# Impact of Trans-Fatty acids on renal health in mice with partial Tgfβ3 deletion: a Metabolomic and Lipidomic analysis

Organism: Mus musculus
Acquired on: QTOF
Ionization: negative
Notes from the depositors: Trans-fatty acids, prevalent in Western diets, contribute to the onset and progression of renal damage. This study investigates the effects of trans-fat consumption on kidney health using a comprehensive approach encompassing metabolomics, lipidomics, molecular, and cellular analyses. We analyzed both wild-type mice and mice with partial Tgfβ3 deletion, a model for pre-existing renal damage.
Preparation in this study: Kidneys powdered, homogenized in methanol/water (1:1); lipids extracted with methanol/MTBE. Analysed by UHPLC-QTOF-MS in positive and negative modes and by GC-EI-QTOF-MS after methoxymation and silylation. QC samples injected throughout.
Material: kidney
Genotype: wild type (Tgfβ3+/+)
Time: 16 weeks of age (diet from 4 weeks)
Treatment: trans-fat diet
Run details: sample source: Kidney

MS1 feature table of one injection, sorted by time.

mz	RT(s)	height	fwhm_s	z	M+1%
622.767	1257	1.2e3	29	-	-
880.085	1257	1.2e3	230	-	-
267.935	1258	1.4e3	58	-	-
96.939	1258	1.3e3	69	-	-
255.944	1258	1.3e3	9	-	-
305.863	1259	2.1e3	51	-	-
122.976	1259	1.2e3	22	-	-
1199.190	1261	2.4e3	161	-	-
368.006	1261	1.2e3	15	-	-
540.817	1261	1.1e3	27	-	-
890.115	1261	1.1e3	128	-	-
180.917	1262	2.3e3	207	-	-
480.881	1262	1.2e3	56	-	-
260.864	1262	1.1e3	19	-	-
312.172	1262	1.1e3	22	-	-
795.954	1262	1.1e3	37	-	-
466.829	1262	1.0e3	16	-	-
106.926	1262	1.0e3	19	-	-
248.964	1263	1.4e3	80	-	-
404.854	1263	1.0e3	6	-	-
289.935	1264	1.0e3	32	-	-
232.892	1265	1.2e3	27	-	-
291.884	1266	1.4e3	81	-	-
618.766	1266	1.0e3	8	-	-
330.954	1267	2.3e3	15	-	-
589.761	1267	1.3e3	22	-	-
148.939	1268	1.3e3	6	-	-
184.920	1268	1.1e3	7	-	-
1077.998	1268	1.1e3	20	-	-
122.895	1269	1.1e3	36	-	-
339.872	1270	1.9e3	27	-	-
471.837	1270	1.4e3	33	-	-
652.080	1270	1.1e3	12	-	-
297.829	1271	1.1e3	12	-	-
95.953	1271	1.0e3	20	-	-
340.985	1272	1.9e3	438	-	-
552.792	1272	1.3e3	26	-	-
344.856	1272	1.2e3	23	-	-
795.952	1272	1.1e3	5	-	-
480.813	1273	1.3e3	40	-	-
128.899	1273	1.2e3	27	-	-
290.923	1273	1.1e3	12	-	-
378.080	1274	1.1e3	115	-	-
325.004	1274	1.1e3	26	-	-
1249.184	1275	1.5e3	127	-	-
326.877	1275	1.4e3	20	-	-
874.132	1275	1.1e3	9	-	-
1259.212	1276	1.9e3	136	-	-
272.979	1276	1.6e3	37	-	-
591.764	1276	1.3e3	57	-	-
1246.223	1276	1.3e3	56	-	-
178.950	1277	1.1e3	15	-	-
1251.180	1278	1.5e3	116	1	74
116.928	1278	1.3e3	23	-	-
257.921	1279	1.6e3	47	-	-
456.860	1279	1.2e3	24	-	-
500.786	1279	1.2e3	14	-	-
454.791	1279	1.1e3	19	-	-
1264.182	1279	1.1e3	104	-	-
816.097	1279	1.1e3	20	-	-
132.939	1281	1.5e3	86	-	-
200.986	1281	1.1e3	10	-	-
768.706	1281	1.1e3	28	-	-
573.786	1281	1.1e3	19	-	-
688.752	1281	1.1e3	24	-	-
178.977	1282	1.6e3	14	-	-
466.825	1282	1.1e3	22	-	-
452.791	1283	1.4e3	70	-	-
352.926	1283	1.0e3	12	-	-
95.953	1284	1.1e3	5	-	-
418.847	1284	1.1e3	9	-	-
148.939	1285	1.3e3	10	-	-
323.893	1285	1.2e3	25	-	-
296.992	1286	1.6e3	251	-	-
86.976	1286	1.3e3	25	-	-
344.853	1286	1.2e3	16	-	-
398.034	1286	1.1e3	20	-	-
476.830	1287	1.3e3	64	-	-
276.896	1287	1.2e3	18	-	-
123.878	1287	1.1e3	27	-	-
267.934	1288	1.2e3	21	-	-
201.940	1288	1.0e3	11	-	-
188.947	1289	1.8e3	67	-	-
480.881	1289	1.2e3	27	-	-
394.976	1289	1.2e3	24	-	-
290.927	1290	1.1e3	26	-	-
746.044	1290	1.1e3	37	-	-
219.950	1291	1.4e3	10	-	-
148.949	1291	1.2e3	9	-	-
540.815	1291	1.1e3	29	-	-
470.832	1291	1.0e3	21	-	-
741.081	1292	1.4e3	135	-	-
392.880	1292	1.0e3	12	-	-
184.920	1294	1.1e3	35	-	-
498.787	1295	1.4e3	70	-	-
96.939	1295	1.2e3	23	-	-
150.915	1295	1.1e3	9	-	-
369.012	1295	1.0e3	11	-	-
126.936	1295	1.0e3	11	-	-
233.946	1296	1.3e3	26	-	-
303.913	1297	1.7e3	36	-	-
175.873	1297	1.5e3	71	-	-
592.049	1297	1.4e3	518	-	-
433.978	1297	1.3e3	272	-	-
200.987	1297	1.3e3	15	-	-
122.976	1297	1.2e3	50	-	-
307.968	1297	1.1e3	29	-	-
418.849	1297	1.0e3	11	-	-
114.949	1298	2.5e3	485	-	-
732.047	1298	1.3e3	21	-	-
276.897	1298	1.0e3	13	-	-
430.018	1298	1.0e3	7	-	-
130.928	1299	1.6e3	8	-	-
160.975	1299	1.5e3	14	-	-
218.984	1299	1.3e3	46	-	-
312.172	1299	1.1e3	29	-	-
239.945	1299	1.1e3	15	-	-
522.778	1299	1.1e3	27	-	-
426.890	1300	1.4e3	333	-	-
1275.207	1300	1.4e3	145	-	-
390.874	1300	1.1e3	22	-	-
88.945	1300	1.0e3	7	-	-
451.969	1301	1.5e3	286	-	-
484.814	1301	1.2e3	35	-	-
642.962	1301	1.1e3	8	-	-
260.866	1301	1.0e3	6	-	-
236.950	1302	2.1e3	177	-	-
198.941	1302	1.3e3	23	-	-
131.881	1302	1.3e3	29	-	-
250.984	1302	1.3e3	106	-	-
325.905	1302	1.1e3	13	-	-
289.934	1302	1.0e3	7	-	-
310.859	1303	1.5e3	69	-	-
303.862	1303	1.4e3	99	-	-
500.786	1303	1.3e3	96	-	-
467.916	1303	1.2e3	29	-	-
131.896	1304	1.3e3	16	-	-
1262.195	1304	1.3e3	126	-	-
122.895	1304	1.2e3	35	-	-
330.894	1304	1.2e3	16	-	-
455.790	1305	3.0e3	192	-	-
494.874	1305	1.4e3	162	-	-
226.966	1305	1.4e3	38	-	-
123.878	1305	1.1e3	18	-	-
520.778	1305	1.1e3	17	-	-
104.996	1305	1.0e3	10	-	-
213.917	1306	1.4e3	261	-	-
305.912	1306	1.1e3	14	-	-
377.949	1306	1.1e3	25	-	-
400.974	1306	1.0e3	17	-	-
1258.211	1307	1.6e3	159	-	-
483.976	1307	1.5e3	148	-	-
1250.180	1307	1.5e3	181	-	-
816.095	1307	1.1e3	58	-	-
232.892	1308	1.5e3	62	-	-
236.970	1308	1.2e3	9	-	-
194.898	1308	1.2e3	10	-	-
1260.209	1309	1.8e3	153	-	-
1248.186	1309	1.4e3	133	-	-
550.797	1309	1.1e3	38	-	-
540.816	1309	1.1e3	17	-	-
1263.189	1309	1.0e3	72	-	-
95.953	1310	1.3e3	13	-	-
321.940	1310	1.1e3	12	-	-
143.937	1311	1.8e3	108	-	-
291.883	1311	1.4e3	53	-	-
233.946	1311	1.3e3	12	-	-
246.933	1311	1.3e3	5	-	-
150.915	1311	1.0e3	8	-	-
306.860	1312	2.5e3	690	-	-
106.926	1312	1.2e3	37	-	-
536.808	1312	1.2e3	11	-	-
309.858	1313	2.5e3	709	-	-
1274.207	1313	1.8e3	144	-	-
216.869	1313	1.7e3	32	-	-
224.907	1313	1.3e3	35	-	-
308.906	1313	1.2e3	35	-	-
116.928	1313	1.1e3	20	-	-
180.916	1314	2.1e3	17	-	-
542.820	1314	1.2e3	19	-	-
352.925	1314	1.1e3	22	-	-
396.892	1315	1.4e3	186	-	-
325.902	1315	1.2e3	12	-	-
151.894	1315	1.2e3	33	-	-
289.933	1315	1.2e3	18	-	-
166.866	1315	1.1e3	19	-	-
311.854	1315	1.0e3	17	-	-
1110.175	1315	1.0e3	14	1	95
248.882	1316	1.9e3	224	-	-
952.108	1316	1.1e3	39	-	-
147.876	1317	1.3e3	152	-	-
297.827	1317	1.3e3	10	-	-
148.941	1317	1.3e3	13	-	-
805.068	1317	1.0e3	6	-	-
202.859	1318	1.4e3	21	-	-
74.954	1318	1.1e3	22	-	-
123.878	1318	1.1e3	6	-	-
173.995	1318	1.1e3	17	-	-
231.930	1319	1.1e3	15	-	-
102.975	1320	3.0e3	184	-	-
1272.208	1320	1.7e3	157	1	109
260.864	1320	1.5e3	13	-	-
408.792	1321	1.3e3	31	-	-
376.950	1321	1.2e3	47	-	-
194.950	1321	1.1e3	6	-	-
488.831	1322	1.4e3	220	-	-
800.116	1322	1.1e3	5	-	-
430.016	1322	1.1e3	26	-	-
652.081	1322	1.1e3	15	-	-
112.932	1323	1.3e3	53	-	-
148.939	1324	1.6e3	84	-	-
412.895	1324	1.1e3	40	-	-
321.941	1324	1.0e3	9	-	-
1047.937	1324	1.0e3	24	-	-
188.947	1325	1.6e3	7	-	-
470.830	1325	1.1e3	31	-	-
445.831	1325	1.0e3	21	-	-
457.786	1326	2.2e3	194	-	-
310.859	1326	1.4e3	280	-	-
454.792	1326	1.3e3	78	-	-
98.939	1326	1.3e3	77	-	-
624.761	1326	1.0e3	19	-	-
165.041	1327	1.2e3	20	-	-
550.798	1327	1.0e3	18	-	-
303.914	1328	1.5e3	40	-	-
484.808	1328	1.3e3	28	-	-
618.770	1328	1.2e3	68	-	-
524.776	1328	1.0e3	9	-	-
267.934	1329	1.3e3	46	-	-
369.012	1329	1.3e3	24	-	-
56.944	1329	1.1e3	6	-	-
293.878	1330	1.7e3	694	-	-
321.891	1330	1.5e3	69	-	-
303.882	1330	1.1e3	16	-	-
305.912	1330	1.0e3	34	-	-
297.828	1330	1.0e3	12	-	-
216.870	1331	1.4e3	10	-	-
233.946	1331	1.3e3	14	-	-
328.876	1331	1.1e3	18	-	-
1175.163	1331	1.1e3	8	-	-
669.711	1331	1.0e3	9	-	-
184.920	1332	1.1e3	18	-	-
325.002	1332	1.0e3	21	-	-
521.775	1333	2.3e3	697	1	49
219.951	1334	1.8e3	10	-	-
334.866	1334	1.7e3	214	-	-
56.964	1334	1.4e3	67	-	-
95.953	1334	1.4e3	25	-	-
618.770	1334	1.3e3	47	-	-
486.803	1334	1.1e3	13	-	-
1347.227	1334	1.0e3	33	-	-
104.996	1335	1.3e3	65	-	-
330.895	1335	1.2e3	8	-	-
1077.997	1335	1.1e3	76	-	-
219.870	1336	1.3e3	81	-	-
874.136	1336	1.1e3	17	-	-
423.835	1336	1.1e3	7	-	-
466.826	1337	1.4e3	80	-	-
662.963	1337	1.2e3	17	-	-
252.997	1337	1.1e3	10	-	-
726.098	1338	1.3e3	276	-	-
480.881	1338	1.3e3	55	-	-
542.820	1338	1.1e3	19	-	-
1261.208	1339	1.5e3	121	-	-
323.890	1339	1.1e3	52	-	-
296.991	1340	1.7e3	79	-	-
219.950	1340	1.6e3	5	-	-
511.824	1340	1.1e3	15	-	-
194.898	1340	1.0e3	21	-	-
815.100	1341	1.3e3	487	-	-
198.941	1341	1.1e3	36	-	-
205.985	1341	1.1e3	17	-	-
246.932	1341	1.1e3	7	-	-
1324.199	1342	1.5e3	113	1	72
1332.228	1342	1.2e3	24	1	100
154.992	1342	1.2e3	44	-	-
523.776	1343	2.7e3	708	-	-
215.866	1343	2.5e3	691	-	-
194.951	1343	1.1e3	24	-	-
1319.248	1343	1.1e3	8	-	-
467.917	1343	1.0e3	27	-	-
452.791	1344	1.8e3	128	-	-
523.989	1344	1.2e3	45	-	-
224.908	1344	1.2e3	21	-	-
486.795	1344	1.2e3	24	-	-
255.941	1344	1.2e3	20	-	-
1322.205	1344	1.1e3	24	1	101
408.796	1344	1.1e3	6	-	-
276.892	1345	1.4e3	13	-	-
589.760	1345	1.2e3	72	-	-
690.749	1345	1.0e3	26	-	-
116.928	1346	1.4e3	23	-	-
297.827	1346	1.0e3	6	-	-
226.966	1347	1.2e3	30	-	-
498.787	1347	1.1e3	59	-	-
459.784	1348	1.4e3	76	-	-
202.859	1348	1.3e3	60	-	-
68.996	1348	1.3e3	14	-	-
520.778	1348	1.3e3	53	-	-
225.913	1348	1.2e3	10	-	-
270.979	1349	1.3e3	19	-	-
219.873	1349	1.2e3	13	-	-
656.031	1349	1.1e3	31	-	-
423.836	1349	1.1e3	18	-	-
94.995	1350	3.2e3	185	-	-
102.975	1350	3.2e3	22	-	-
278.987	1350	2.6e3	116	-	-
505.803	1350	1.5e3	708	-	-
178.951	1350	1.4e3	92	-	-
545.969	1350	1.2e3	19	-	-
367.901	1350	1.1e3	98	-	-
670.030	1350	1.1e3	9	-	-
264.865	1350	1.1e3	10	-	-
250.983	1351	1.2e3	20	-	-
552.792	1351	1.2e3	156	-	-
624.756	1351	1.1e3	7	-	-
525.773	1352	2.0e3	676	-	-
622.768	1352	1.7e3	351	-	-
201.940	1352	1.5e3	18	-	-
602.788	1352	1.1e3	4	-	-
622.760	1353	1.2e3	7	-	-
121.029	1353	1.2e3	13	-	-
478.825	1353	1.1e3	22	-	-
339.870	1354	2.2e3	92	-	-
117.936	1354	1.7e3	739	-	-
441.815	1354	1.2e3	89	-	-
131.882	1354	1.1e3	58	-	-
204.890	1355	1.4e3	253	-	-
150.914	1355	1.1e3	15	-	-
453.788	1356	3.1e3	150	-	-
305.862	1356	3.0e3	656	-	-
344.857	1356	1.4e3	103	-	-
328.981	1356	1.3e3	60	-	-
303.882	1356	1.2e3	25	-	-
1047.936	1356	1.0e3	9	-	-
143.937	1357	2.4e3	663	-	-
105.014	1357	1.2e3	17	-	-
806.067	1357	1.1e3	12	-	-
1065.993	1358	2.5e3	248	-	-
218.985	1358	1.5e3	200	-	-
276.898	1358	1.5e3	29	-	-
116.928	1358	1.3e3	38	-	-
522.778	1358	1.1e3	38	-	-
118.944	1359	2.6e3	711	-	-
216.869	1359	1.8e3	134	-	-
669.709	1359	1.2e3	11	-	-
377.948	1359	1.2e3	15	-	-
74.954	1359	1.1e3	36	-	-
500.976	1359	1.0e3	30	-	-
176.909	1359	1.0e3	14	-	-
112.932	1360	1.7e3	596	-	-
258.982	1360	1.5e3	114	-	-
473.837	1360	1.1e3	25	-	-
874.136	1361	1.1e3	16	-	-
726.099	1362	1.2e3	46	-	-
527.770	1362	1.1e3	13	-	-
492.970	1363	3.0e3	115	-	-
272.979	1363	1.8e3	161	-	-
106.927	1363	1.7e3	44	-	-
589.759	1363	1.3e3	54	-	-
186.979	1363	1.3e3	12	-	-
462.979	1363	1.2e3	21	-	-
408.845	1363	1.1e3	26	-	-
616.761	1363	1.0e3	26	-	-
281.986	1364	2.8e3	72	-	-
394.976	1364	2.1e3	70	-	-
325.903	1364	1.4e3	84	-	-
151.894	1364	1.1e3	22	-	-
202.934	1365	2.1e3	106	-	-
290.927	1365	1.5e3	255	-	-
676.966	1365	1.5e3	69	-	-
512.974	1365	1.3e3	37	-	-
132.938	1365	1.3e3	78	-	-
562.971	1365	1.2e3	58	-	-
233.945	1365	1.2e3	19	-	-
254.987	1365	1.2e3	56	-	-
686.747	1365	1.1e3	36	-	-
128.899	1366	1.7e3	101	-	-
276.892	1366	1.3e3	11	-	-
726.963	1366	1.3e3	137	-	-
688.751	1366	1.2e3	106	-	-
194.897	1366	1.1e3	19	-	-
188.987	1366	1.1e3	21	-	-
291.881	1366	1.0e3	9	-	-
170.988	1367	2.4e3	69	-	-
600.970	1367	2.3e3	85	-	-
225.026	1367	1.4e3	103	-	-
184.920	1367	1.2e3	40	-	-
344.979	1367	1.2e3	41	-	-
840.955	1367	1.1e3	8	-	-
392.879	1367	1.0e3	10	-	-
576.973	1367	1.0e3	15	-	-
542.967	1368	2.7e3	97	-	-
470.829	1368	1.3e3	42	-	-
246.933	1368	1.2e3	31	-	-
166.922	1368	1.1e3	21	-	-
484.801	1368	1.1e3	7	-	-
304.983	1368	1.0e3	22	-	-
321.801	1368	1.0e3	11	-	-
131.996	1369	3.0e3	100	-	-
